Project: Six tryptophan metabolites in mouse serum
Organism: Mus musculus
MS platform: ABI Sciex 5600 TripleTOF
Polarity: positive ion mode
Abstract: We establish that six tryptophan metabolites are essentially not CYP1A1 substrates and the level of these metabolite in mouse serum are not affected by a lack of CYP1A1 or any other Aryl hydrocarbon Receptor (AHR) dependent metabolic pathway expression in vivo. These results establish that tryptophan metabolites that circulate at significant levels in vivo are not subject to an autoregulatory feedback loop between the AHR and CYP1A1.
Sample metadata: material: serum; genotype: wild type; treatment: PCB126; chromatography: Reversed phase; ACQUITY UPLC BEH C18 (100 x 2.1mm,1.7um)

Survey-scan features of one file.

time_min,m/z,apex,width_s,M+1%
1.43,130.0858,7.7e3,12,-
1.43,616.1599,6.6e3,7,-
1.43,158.1173,5.4e3,7,-
1.43,262.1291,3.6e3,7,-
1.43,123.0546,3.5e3,12,-
1.43,298.5706,2.9e3,7,-
1.43,455.0905,2.2e3,12,-
1.47,333.0867,1.9e4,7,-
1.47,215.0163,1.1e4,10,7
1.47,355.0718,3.5e3,12,-
1.47,755.0922,2.6e3,10,-
1.55,233.9825,4.1e3,17,25
1.59,335.9779,3.5e3,19,27
1.94,278.5721,2.6e3,14,15
1.98,307.0840,1.1e5,10,46
1.98,613.1596,9.1e4,10,30
1.98,333.0867,2.3e4,10,14
1.98,182.0813,2.2e4,10,13
1.98,407.9994,1.3e4,10,21
1.98,248.1495,1.3e4,10,-
1.98,635.1407,1.2e4,10,31
1.98,484.1174,1.1e4,10,-
1.98,165.0546,1.0e4,10,12
1.98,136.0755,7.9e3,10,-
1.98,202.1802,5.1e3,7,-
1.98,267.0587,5.0e3,12,16
1.98,666.0719,4.1e3,10,-
1.98,101.0232,4.0e3,19,-
1.98,667.0783,3.9e3,17,-
1.98,355.0722,3.8e3,10,18
1.98,229.1552,3.4e3,10,-
1.98,290.9799,3.3e3,19,-
1.98,289.9723,3.2e3,17,-
1.98,113.0342,2.3e3,10,-
1.98,334.0447,2.3e3,10,-
1.98,556.1391,2.3e3,19,29
1.98,171.1491,2.3e3,10,-
1.98,141.0158,2.3e3,19,-
1.98,298.5724,2.2e3,7,-
2.02,267.1347,6.8e3,10,-
2.02,322.1069,2.9e3,12,-
2.02,174.1238,2.7e3,12,-
2.06,137.0456,1.9e4,12,8
2.06,269.0885,7.1e3,10,-
2.06,231.0844,3.2e3,10,-
2.06,284.0996,3.1e3,10,20
2.06,455.0898,2.4e3,21,26
2.10,559.1513,4.4e4,10,27
2.10,291.0704,2.1e4,12,14
2.10,262.0142,2.3e3,7,-
2.14,153.0656,2.9e3,10,-
2.18,86.0963,2.1e4,17,7
2.18,445.1837,2.5e3,10,-
2.22,132.1018,6.8e4,14,8
2.22,160.0756,6.6e4,10,12
2.30,218.1388,2.8e4,10,-
2.30,339.1558,3.8e3,10,-
2.30,285.0835,3.2e3,10,-
2.34,294.1556,7.8e3,14,16
2.34,276.1441,5.7e3,10,16
2.42,262.1653,7.0e3,10,-
2.65,245.1497,2.5e3,17,18
2.85,250.0938,1.1e4,7,-
2.89,279.1013,9.2e3,10,12
2.89,247.1294,8.3e3,10,-
2.93,311.1247,7.4e3,7,-
2.97,166.0863,1.3e5,10,13
2.97,120.0806,1.1e5,10,11
2.97,103.0539,5.7e3,7,-
2.97,149.0596,3.3e3,7,-
3.13,328.1398,3.2e3,10,-
3.13,168.0633,2.2e3,10,-
3.17,87.0804,4.1e3,7,-
3.17,293.1281,4.0e3,7,-
3.17,263.0914,2.7e3,7,-
3.17,127.0725,2.4e3,7,-
3.21,205.0161,3.9e3,7,-
3.29,334.1342,3.6e3,7,-
3.29,225.0739,2.3e3,17,-
3.37,217.1050,9.0e3,7,12
3.41,279.1344,5.5e3,10,-
3.53,232.1550,5.4e4,10,15
3.64,367.1510,4.7e3,10,-
3.68,365.1792,5.8e3,7,-
3.72,205.0973,1.1e5,10,18
3.72,188.0704,1.1e5,10,-
3.72,146.0601,7.8e3,7,-
3.72,118.0648,3.9e3,7,-
3.72,132.0804,3.8e3,7,-
3.72,130.0657,2.4e3,7,-
3.80,130.9661,2.2e3,166,-
4.20,195.0813,1.2e4,10,-
4.32,227.0888,8.5e3,19,11
4.32,169.0858,3.3e3,12,-
4.32,151.0753,2.1e3,10,-
4.40,195.0623,5.9e3,12,-
4.44,213.0734,4.5e3,12,-
4.44,173.0807,2.1e3,12,-
4.67,305.1581,1.8e4,7,-
4.71,246.1710,2.4e3,7,-
